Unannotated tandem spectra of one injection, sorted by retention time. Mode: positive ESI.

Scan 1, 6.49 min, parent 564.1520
+++ (over 40%): 207.065,413.123. ++ (10 to 40%): 149.026. + (up to 10%): 208.070,355.081,381.117,414.118.

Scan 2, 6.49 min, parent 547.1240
+++ (over 40%): 149.024,207.065. ++ (10 to 40%): 413.122. + (up to 10%): 208.067,355.087,414.127.

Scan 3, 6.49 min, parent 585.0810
+++ (over 40%): 207.066,493.387. ++ (10 to 40%): 149.037,189.071,190.138,193.061,243.159,251.091,265.098,274.184,279.113,282.091,285.086,299.061,329.141,330.131,360.267,360.943,361.185,369.185,379.105,414.159,429.332,445.192,461.680,498.241,509.032,545.122.

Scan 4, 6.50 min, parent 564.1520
+++ (over 40%): 207.066. ++ (10 to 40%): 149.024,208.068,413.117,413.132. + (up to 10%): 355.081,381.120.

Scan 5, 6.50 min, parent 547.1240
+++ (over 40%): 149.024,207.066. ++ (10 to 40%): 413.120. + (up to 10%): 208.073,355.085,414.129.

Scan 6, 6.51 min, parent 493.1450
+++ (over 40%): 229.069,265.108. ++ (10 to 40%): 207.064,229.049,435.131. + (up to 10%): 149.022,207.076,266.105,266.125,327.145.

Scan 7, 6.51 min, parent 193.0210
+++ (over 40%): 121.030,149.021. ++ (10 to 40%): 92.058,92.063,106.064,107.047,121.062,122.031,123.108,135.046,147.084,149.031,150.020,150.029,152.062,165.071,167.078,176.059,178.076,179.073. + (up to 10%): 67.022,91.055,95.084,106.029,122.070,132.093,139.054,151.039.

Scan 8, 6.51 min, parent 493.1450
+++ (over 40%): 229.071,265.107. ++ (10 to 40%): 149.024,207.065,229.045,266.111,327.144,435.126. + (up to 10%): 208.064,220.952,251.087,252.090,292.224,325.251,326.289,392.288.

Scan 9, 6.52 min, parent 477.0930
+++ (over 40%): 129.113,149.029,171.004,207.064,213.010,219.106,229.057,280.173,296.750,331.151,388.164,429.337,437.164,442.336,459.257. ++ (10 to 40%): 100.120,131.041,138.064,143.173,157.089,210.152,246.107,266.122,276.733,305.261,362.133,406.228,459.205.

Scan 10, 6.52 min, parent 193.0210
+++ (over 40%): 121.025,121.033,149.023,178.081. ++ (10 to 40%): 65.040,92.057,93.036,107.050,119.048,120.053,135.045,149.031,151.064. + (up to 10%): 67.021,79.062,91.048,111.970,118.082,119.054,119.092,122.027,130.077,135.090,147.047,152.057,153.075,175.043,179.089.

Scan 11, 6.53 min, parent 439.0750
+++ (over 40%): 207.066,265.109. ++ (10 to 40%): 149.024,189.059. + (up to 10%): 208.072,215.057,215.092,277.079.

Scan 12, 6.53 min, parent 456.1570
+++ (over 40%): 265.108. ++ (10 to 40%): 149.023,207.065. + (up to 10%): 189.057,266.112.

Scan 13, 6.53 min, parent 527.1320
+++ (over 40%): 215.052. ++ (10 to 40%): 114.099,215.064,260.186,265.112,305.100,320.181. + (up to 10%): 145.069,149.024,171.070,190.131,207.067,223.059,230.036,266.110,281.102,301.064,303.091,333.184,335.223,338.199,345.017,354.672,403.159,444.717,451.097,467.286,481.325.

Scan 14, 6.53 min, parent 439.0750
+++ (over 40%): 207.067,265.108. ++ (10 to 40%): 149.025. + (up to 10%): 189.052,189.063,208.067,266.108,266.121,277.072.

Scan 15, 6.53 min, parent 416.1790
+++ (over 40%): 296.149. ++ (10 to 40%): 114.090,149.024,150.026,197.037,253.234,275.215,297.147,317.098,319.134,324.183,340.153. + (up to 10%): 100.108,137.103,207.070,219.103,226.130,245.130,252.096,253.105,261.134,265.110,274.097,274.115,290.054,366.148,371.203,395.281.

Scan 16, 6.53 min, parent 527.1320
+++ (over 40%): 215.053. ++ (10 to 40%): 215.069,265.107,335.226,407.200. + (up to 10%): 125.064,149.015,207.072,216.054,265.121,275.185,277.069,281.105,289.027,293.035,303.101,305.101,306.142,325.930,335.215,336.222,351.183,379.179,412.269,416.168,446.731,473.321,509.228.

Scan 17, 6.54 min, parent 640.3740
+++ (over 40%): 133.087,207.071,265.105. ++ (10 to 40%): 89.067,121.062,131.072,165.084,165.103,175.101,177.113,191.107,207.060,208.071,209.124,265.114,266.107,317.144,328.260,341.093,459.682,477.369,507.219,537.198,564.197,591.965,623.369,631.471,631.775.

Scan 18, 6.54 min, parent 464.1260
+++ (over 40%): 229.055,268.121. ++ (10 to 40%): 114.089,114.096,114.103,149.020,179.118,182.158,208.073,253.123,262.219,265.108,266.108,266.122,267.123,269.116,326.281,383.081,430.285. + (up to 10%): 139.137,145.103,205.126,219.039,267.146,290.156,328.169,336.905,406.189.

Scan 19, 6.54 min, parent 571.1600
+++ (over 40%): 109.092,513.134. ++ (10 to 40%): 109.075,139.124,149.028,157.057,201.999,207.061,207.072,227.183,229.046,247.116,265.109,275.712,284.049,288.165,313.118,402.226,410.812,419.096,435.151,435.767,477.026,513.157,514.141,522.220,553.353,553.423.

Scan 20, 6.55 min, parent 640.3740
+++ (over 40%): 121.063,207.066,265.101,640.372. ++ (10 to 40%): 89.063,89.069,103.056,133.085,133.092,149.025,165.096,177.114,211.074,265.112,266.112,273.080,351.164,359.120,422.175,459.150,461.131,522.035,527.892,598.296,622.310,623.352,623.369,632.452.

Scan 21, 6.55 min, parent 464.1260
+++ (over 40%): 207.069,266.112,267.114,268.114. ++ (10 to 40%): 121.028,130.057,149.029,150.029,167.042,171.011,182.124,207.057,208.064,209.065,215.138,229.048,240.181,265.103,265.115,276.731,284.099,293.079,349.192,364.220,377.714,392.157,403.218,446.165.

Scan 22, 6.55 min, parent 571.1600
+++ (over 40%): 571.167. ++ (10 to 40%): 114.094,149.025,207.067,230.050,237.126,361.785,422.336,442.028,442.185,499.902. + (up to 10%): 104.029,161.095,175.047,229.045,231.050,247.131,259.001,287.101,309.094,329.202,369.229,385.048,422.267,431.721,438.860,513.118,566.059.

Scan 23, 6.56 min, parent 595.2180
+++ (over 40%): 265.104,266.107,385.848,403.809,578.282. ++ (10 to 40%): 157.050,157.085,182.121,207.066,215.088,238.117,242.128,259.136,264.932,265.122,287.113,322.667,342.255,371.127,383.072,400.040,413.135,429.264,486.400,549.985,560.152,577.379,590.099.

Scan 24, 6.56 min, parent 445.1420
+++ (over 40%): 265.109. ++ (10 to 40%): 149.025,207.062,207.073,266.111. + (up to 10%): 109.064,114.090,121.076,149.016,170.988,181.063,206.163,213.020,213.070,213.084,221.089,241.119,245.018,265.146,265.159,265.241,268.182,292.178,298.104,323.160,353.002,374.830,387.124.

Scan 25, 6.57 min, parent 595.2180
+++ (over 40%): 189.055,207.069,265.102,265.112,550.266. ++ (10 to 40%): 144.122,145.107,228.164,266.111,266.208,273.094,313.940,323.171,369.144,396.239,399.170,422.008,437.960,449.355,467.846,519.007,537.175,538.210,539.758,552.727,555.275,555.410,560.361.

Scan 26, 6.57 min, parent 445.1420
+++ (over 40%): 207.067,265.107. ++ (10 to 40%): 114.093,139.043,165.094,253.194,266.105,405.112. + (up to 10%): 100.117,149.022,164.141,181.071,198.152,213.077,221.107,230.154,262.071,266.116,267.093,271.122,305.096,324.214,356.133,373.281,378.328,389.814,391.205,402.262.

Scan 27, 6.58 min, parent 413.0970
+++ (over 40%): 149.024. ++ (10 to 40%): 189.056,207.065,297.040. + (up to 10%): 150.027,355.081.

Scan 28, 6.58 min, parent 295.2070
+++ (over 40%): 114.052,114.059. ++ (10 to 40%): 86.060,136.037,168.139,196.133. + (up to 10%): 83.086,87.064,93.989,110.974,113.072,115.056,119.084,133.108,146.104,151.092,169.111,170.174,174.143,189.023,197.143,199.036,204.982,213.001,231.143.

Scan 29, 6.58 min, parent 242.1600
+++ (over 40%): 185.122,199.136. ++ (10 to 40%): 171.107,198.129,213.147. + (up to 10%): 157.096,170.095,172.118,184.113,186.127,200.142,200.151,212.143,228.107.

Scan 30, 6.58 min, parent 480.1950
+++ (over 40%): 207.066,265.109. ++ (10 to 40%): 149.024,208.065. + (up to 10%): 114.097,149.034,170.117,238.141,266.111,266.124,315.194,378.239,378.761,463.199.

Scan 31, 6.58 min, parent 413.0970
+++ (over 40%): 149.023. ++ (10 to 40%): 189.056,207.065,297.039. + (up to 10%): 150.027.

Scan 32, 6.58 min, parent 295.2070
+++ (over 40%): 114.055,196.135. ++ (10 to 40%): 86.060,110.981,168.142,196.143,213.011. + (up to 10%): 81.066,96.048,97.071,121.026,132.079,140.079,149.010,149.026,151.095,169.015,173.132,175.992,176.101,182.164,185.072,195.150,217.059,237.257,249.169,254.091,281.210.

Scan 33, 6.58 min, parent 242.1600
+++ (over 40%): 185.121,199.138. ++ (10 to 40%): 184.112,198.131,200.147,213.149. + (up to 10%): 132.093,133.105,140.110,148.019,157.089,186.121,200.135,212.148,212.158,213.159,227.164.

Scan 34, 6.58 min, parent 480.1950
+++ (over 40%): 207.066,265.108. ++ (10 to 40%): 149.020,149.028. + (up to 10%): 170.124,189.052,189.064,208.070,228.158,230.235,247.097,256.162,333.271,425.123.

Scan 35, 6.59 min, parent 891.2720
+++ (over 40%): 461.142. ++ (10 to 40%): 453.116,462.146.

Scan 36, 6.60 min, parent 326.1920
+++ (over 40%): 149.024. ++ (10 to 40%): 100.116,111.043,111.053,119.087,119.095,121.068,121.103,133.068,135.119,144.107,149.033,162.131,166.017,180.094,191.113,201.016,201.131,208.127,209.116,221.109,245.165,245.175,251.089,280.178. + (up to 10%): 173.093,262.219,308.240.

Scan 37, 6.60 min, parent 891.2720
+++ (over 40%): 461.141. ++ (10 to 40%): 453.115,462.146.

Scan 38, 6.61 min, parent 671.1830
+++ (over 40%): 251.093,265.107,447.132. ++ (10 to 40%): 177.090,233.037,286.993,291.084,318.137,366.128,387.449,388.690,421.710,432.143,443.167,447.117,452.309,485.182,487.091,497.130,499.728,512.189,523.198,596.857,631.252,644.033,654.166,654.380,663.978.

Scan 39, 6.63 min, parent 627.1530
+++ (over 40%): 229.048,265.108. ++ (10 to 40%): 149.026,207.066,266.113,305.099,403.102,453.118. + (up to 10%): 149.019,171.008,230.055,404.103,413.124.

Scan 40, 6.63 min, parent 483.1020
+++ (over 40%): 229.047. ++ (10 to 40%): 149.023,207.063,207.069,265.110,295.115. + (up to 10%): 95.091,114.088,146.084,148.081,167.053,168.064,171.000,182.167,230.042,230.055,270.047,277.074,279.077,291.102,302.736,335.119,375.192,397.237,402.197,407.274,423.840,466.378.

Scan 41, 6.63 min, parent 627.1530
+++ (over 40%): 229.049,265.109. ++ (10 to 40%): 207.066,403.097,453.121. + (up to 10%): 149.023,149.031,230.057,266.112,404.108,413.121,479.156.

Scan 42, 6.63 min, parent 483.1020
+++ (over 40%): 207.071,229.048,229.059. ++ (10 to 40%): 109.071,149.021,149.029,170.996,186.070,207.061,208.070,212.158,230.050,264.040,265.109,277.077,283.241,349.118,362.096,442.203. + (up to 10%): 179.069,196.181,213.009,213.199,228.162,243.097,262.706,349.075,363.066.

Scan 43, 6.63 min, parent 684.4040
+++ (over 40%): 121.066,165.089,265.125. ++ (10 to 40%): 103.057,133.085,209.116,209.125,229.051,231.099,271.192,283.135,355.148,388.246,419.064,453.121,460.136,477.262,485.556,520.154,537.245,568.232,626.214,641.354,667.406,667.429,676.496,676.833,677.755.

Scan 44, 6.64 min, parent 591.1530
+++ (over 40%): 179.034,207.063,229.050,269.104,385.091. ++ (10 to 40%): 114.093,149.029,157.050,171.075,179.026,265.107,308.178,340.204,357.119,380.184,385.101,386.119,392.317,426.068,435.117,437.772,448.789,464.250,546.247,547.258,552.324,581.951,582.848.

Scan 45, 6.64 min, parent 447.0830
+++ (over 40%): 149.022,149.031,206.159,207.069,229.059,265.107,305.071,305.101,320.105. ++ (10 to 40%): 115.102,176.083,206.088,221.152,239.189,281.093,289.147,303.152,359.226,365.082,365.251,366.175,379.171,387.182,389.124,397.249,402.188,406.158,406.286.

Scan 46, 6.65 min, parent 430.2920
+++ (over 40%): 149.024,207.065,207.075,265.105. ++ (10 to 40%): 161.135,167.032,189.055,265.116,359.244,389.200,430.289. + (up to 10%): 100.113,154.057,155.053,169.134,200.126,276.108,283.093,295.259,314.292,322.244,327.288,331.221,342.292,371.163,387.252,391.105,427.369.

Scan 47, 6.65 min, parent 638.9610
+++ (over 40%): 341.249,481.868,504.892,564.915,566.948,629.980. ++ (10 to 40%): 137.063,181.126,207.073,218.114,223.123,228.154,355.252,388.194,425.320,452.451,538.255,561.454,566.419,566.449,574.459,578.798,621.252,621.269,623.471,623.492,629.958,630.449.

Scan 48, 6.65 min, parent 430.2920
+++ (over 40%): 149.024,207.068,265.107. ++ (10 to 40%): 114.093,167.033,220.190. + (up to 10%): 142.170,171.105,189.060,199.085,208.067,213.193,214.180,228.159,243.095,266.106,292.248,315.161,321.180,349.128,372.267,381.812.

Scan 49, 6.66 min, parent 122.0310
+++ (over 40%): 77.039. ++ (10 to 40%): 77.048,105.032. + (up to 10%): 79.057,82.989,104.043,106.066,119.997.

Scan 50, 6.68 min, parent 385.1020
+++ (over 40%): 202.962,220.974. ++ (10 to 40%): 202.975. + (up to 10%): 123.005,204.959.

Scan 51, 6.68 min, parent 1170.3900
+++ (over 40%): 791.231,791.732,792.234. ++ (10 to 40%): 407.112,980.782,981.286. + (up to 10%): 792.734,980.283,980.819,981.785.

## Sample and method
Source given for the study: cover crops
Preparation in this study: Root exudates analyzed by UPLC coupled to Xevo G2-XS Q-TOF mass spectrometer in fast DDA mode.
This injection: material: root exudate
Study: CoverCrop RootExudates LCMS/MS DDA
MassIVE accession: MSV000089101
